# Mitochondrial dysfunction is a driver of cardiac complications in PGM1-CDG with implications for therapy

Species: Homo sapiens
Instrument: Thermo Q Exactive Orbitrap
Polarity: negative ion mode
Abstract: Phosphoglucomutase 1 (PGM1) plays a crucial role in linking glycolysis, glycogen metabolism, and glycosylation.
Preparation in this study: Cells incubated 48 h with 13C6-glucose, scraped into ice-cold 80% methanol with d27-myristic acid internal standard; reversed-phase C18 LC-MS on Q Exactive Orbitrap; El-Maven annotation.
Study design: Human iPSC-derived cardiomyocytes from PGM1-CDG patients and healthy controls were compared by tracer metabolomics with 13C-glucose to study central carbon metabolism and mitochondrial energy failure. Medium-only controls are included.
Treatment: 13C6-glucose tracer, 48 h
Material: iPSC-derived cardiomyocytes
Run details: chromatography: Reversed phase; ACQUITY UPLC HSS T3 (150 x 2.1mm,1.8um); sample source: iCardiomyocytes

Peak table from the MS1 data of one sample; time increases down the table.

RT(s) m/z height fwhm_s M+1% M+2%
1739 206.155 7.9e5 21 - -
1739 130.944 1.4e7 4 - -
1739 392.243 6.2e5 10 - -
1740 343.296 7.3e5 14 - -
1743 339.301 8.0e5 21 26 -
1743 466.365 6.8e5 11 33 -
1743 130.944 1.3e7 4 - -
1743 437.338 2.9e6 12 27 -
1743 318.207 5.6e5 17 - -
1743 405.275 4.9e5 25 - -
1744 263.165 7.3e5 10 - -
1745 359.254 1.5e6 14 21 -
1746 309.173 3.3e6 10 12 -
1746 362.269 6.1e5 12 - -
1746 393.348 2.6e6 23 - -
1746 221.155 6.6e5 12 - -
1747 441.297 1.5e6 15 25 -
1747 295.227 2.0e6 13 19 -
1748 465.334 2.5e6 12 30 -
1748 433.307 2.0e6 12 27 10
1750 367.296 5.9e5 24 - -
1750 493.328 5.7e5 20 - -
1750 475.318 5.1e5 27 - -
1750 425.302 1.4e7 11 24 3
1750 592.434 5.2e5 13 32 -
1751 323.233 1.5e6 11 - -
1751 477.334 1.4e6 22 27 -
1751 434.302 8.6e5 14 - -
1751 401.257 1.1e6 14 - -
1752 271.227 4.2e6 9 16 -
1752 338.269 7.6e5 21 - -
1754 399.286 2.2e6 15 22 -
1754 336.254 1.3e6 39 25 -
1754 330.228 1.1e6 16 - -
1754 409.343 8.7e5 13 36 -
1755 268.228 6.6e6 10 16 -
1755 185.155 1.9e6 10 12 -
1755 394.352 6.5e5 23 - -
1755 479.386 5.7e5 31 - -
1755 424.343 8.8e5 17 26 -
1755 314.233 6.1e5 14 - -
1755 304.204 4.9e5 10 - -
1755 234.113 4.7e5 12 - -
1756 258.207 6.3e5 12 - -
1757 285.226 5.2e5 18 - -
1758 447.323 2.1e6 12 - -
1758 325.285 1.5e6 11 - -
1758 312.171 5.0e6 5 - -
1758 427.281 4.5e6 13 24 -
1758 385.306 3.1e6 11 22 -
1758 367.259 2.9e6 14 23 -
1758 252.160 2.2e6 11 15 -
1758 353.199 2.0e6 9 20 -
1760 320.306 2.2e6 13 19 -
1760 380.327 1.0e6 13 26 -
1760 448.326 5.3e5 12 - -
1761 309.254 5.5e5 14 - -
1762 365.280 6.2e6 15 22 -
1762 412.270 2.3e6 11 22 -
1762 415.317 1.3e6 16 21 -
1762 293.187 5.3e5 13 - -
1762 393.311 5.3e5 17 - -
1762 347.269 1.1e6 10 26 -
1762 441.333 7.4e5 13 26 -
1763 75.009 2.6e6 2 - -
1763 89.024 2.2e6 13 - -
1763 368.243 1.0e6 13 29 -
1764 371.291 1.3e7 10 22 -
1764 180.176 5.7e5 10 - -
1764 373.270 4.5e5 44 - -
1765 284.223 3.1e6 20 - -
1765 397.226 9.9e5 6 - -
1765 386.290 3.8e6 12 22 -
1765 334.238 2.7e6 10 20 -
1765 414.333 5.9e5 14 - -
1766 354.312 5.9e5 12 - -
1766 183.139 4.5e5 19 - -
1766 464.302 6.8e5 14 30 -
1766 363.264 6.6e5 20 - -
1767 369.275 4.3e6 13 21 -
1768 429.297 9.9e5 16 23 -
1768 184.134 5.7e5 14 - -
1768 385.343 4.6e5 24 - -
1769 402.276 4.7e5 10 - -
1770 223.170 8.3e5 12 - -
1770 332.243 6.1e5 11 - -
1770 130.944 1.2e7 4 - -
1770 357.275 6.0e6 12 19 -
1770 313.238 8.5e5 11 - -
1770 382.259 8.1e5 12 - -
1770 297.254 6.2e5 12 - -
1770 156.139 5.8e5 10 - -
1770 361.270 5.0e5 16 - -
1770 364.269 4.5e5 12 - -
1772 222.314 3.7e6 2 - -
1772 353.280 2.3e6 18 21 -
1772 421.226 9.7e5 9 22 -
1773 337.285 1.7e6 13 22 -
1773 542.454 5.5e5 38 - -
1773 578.491 5.5e5 30 - -
1773 491.349 5.2e5 55 - -
1774 221.308 4.1e6 2 - -
1774 366.264 1.4e6 13 - -
1774 451.354 9.4e5 24 31 -
1775 341.127 2.1e6 16 11 11
1775 397.307 1.4e6 14 31 -
1775 415.354 1.1e6 20 25 -
1775 377.317 5.1e5 12 - -
1776 222.315 1.6e7 6 14 -
1776 250.145 2.2e6 12 16 -
1776 449.302 1.8e6 14 31 -
1776 281.106 4.5e5 12 - -
1776 220.302 1.1e6 11 - -
1777 221.308 4.9e6 9 - -
1777 529.302 1.8e6 9 29 -
1777 359.254 1.0e6 13 20 -
1777 430.365 5.1e6 12 22 -
1778 293.179 2.8e6 9 13 -
1778 370.343 1.1e6 13 21 -
1779 262.181 7.4e5 15 - -
1779 270.207 1.0e6 13 18 -
1779 336.217 5.5e5 13 - -
1780 466.365 5.4e5 12 - -
1780 295.202 1.2e6 16 17 -
1781 199.170 2.9e6 10 14 -
1781 352.248 1.4e6 12 21 -
1781 430.329 1.1e6 32 - -
1782 130.944 1.3e7 5 - -
1782 297.243 2.9e6 13 19 -
1782 421.307 1.2e6 17 26 -
1783 324.254 1.1e6 16 20 -
1783 489.333 4.5e5 112 - -
1784 362.254 3.1e6 14 21 -
1784 205.160 6.8e6 10 14 -
1784 269.187 6.3e5 11 - -
1785 439.318 1.2e6 25 28 -
1785 165.041 6.6e5 9 - -
1785 455.349 4.7e5 21 - -
1787 346.249 1.7e6 12 20 -
1787 428.313 1.1e6 12 - -
1787 379.296 1.0e6 14 - -
1788 130.944 1.3e7 7 - -
1788 108.996 1.3e6 128 - -
1788 192.139 8.2e5 13 - -
1788 320.259 7.1e5 10 - -
1788 498.355 5.2e5 12 - -
1789 380.280 5.7e6 10 23 -
1789 414.286 8.9e5 14 24 -
1790 389.257 1.3e6 10 - -
1790 399.286 1.0e6 16 25 -
1790 213.197 5.2e5 18 - -
1791 413.302 1.6e7 10 23 3
1791 272.223 3.7e6 9 19 -
1791 139.076 2.7e6 12 9 -
1791 296.222 2.4e6 13 18 -
1791 168.176 4.5e5 10 - -
1791 536.407 8.1e5 13 39 -
1791 422.338 5.6e5 14 - -
1792 482.360 5.1e5 13 - -
1792 320.199 4.8e5 12 - -
1794 284.223 5.8e6 12 17 -
1794 340.248 1.0e6 12 21 -
1794 330.228 9.1e5 13 20 63
1794 319.227 5.9e5 21 - -
1794 400.306 4.5e6 12 - -
1794 247.170 5.9e5 9 - -
1795 429.333 1.7e6 10 25 -
1795 407.291 8.9e5 13 25 -
1795 347.269 6.4e5 13 - -
1796 424.343 1.5e6 17 26 -
1796 129.056 2.2e6 18 - -
1796 453.333 1.9e6 13 26 -
1796 227.213 7.2e5 13 - -
1796 653.301 5.7e5 9 38 -
1797 297.254 1.3e6 13 18 -
1797 441.297 9.8e5 13 27 -
1798 433.307 1.8e6 12 29 -
1798 269.212 4.8e5 9 - -
1799 421.379 2.1e6 17 28 -
1799 337.205 5.3e5 10 - -
1800 397.307 2.5e6 13 22 -
1800 337.285 1.3e6 14 23 -
1800 335.270 1.1e6 19 25 -
1800 424.306 9.7e5 17 32 -
1800 362.269 6.6e5 23 27 -
1800 462.152 6.5e5 30 - -
1801 371.291 2.6e6 10 23 -
1802 391.332 4.6e5 18 - -
1802 130.944 1.1e7 7 - -
1802 550.459 1.0e6 11 37 -
1805 483.344 1.3e6 21 30 -
1805 413.338 1.3e6 14 22 -
1805 485.360 1.2e6 15 28 -
1805 249.186 8.5e5 11 - -
1805 531.318 6.2e5 9 - -
1806 505.302 2.1e6 10 27 -
1806 320.259 9.2e5 10 23 -
1806 353.316 5.4e5 14 - -
1807 380.280 1.2e7 10 22 3
1807 339.199 1.1e7 12 20 5
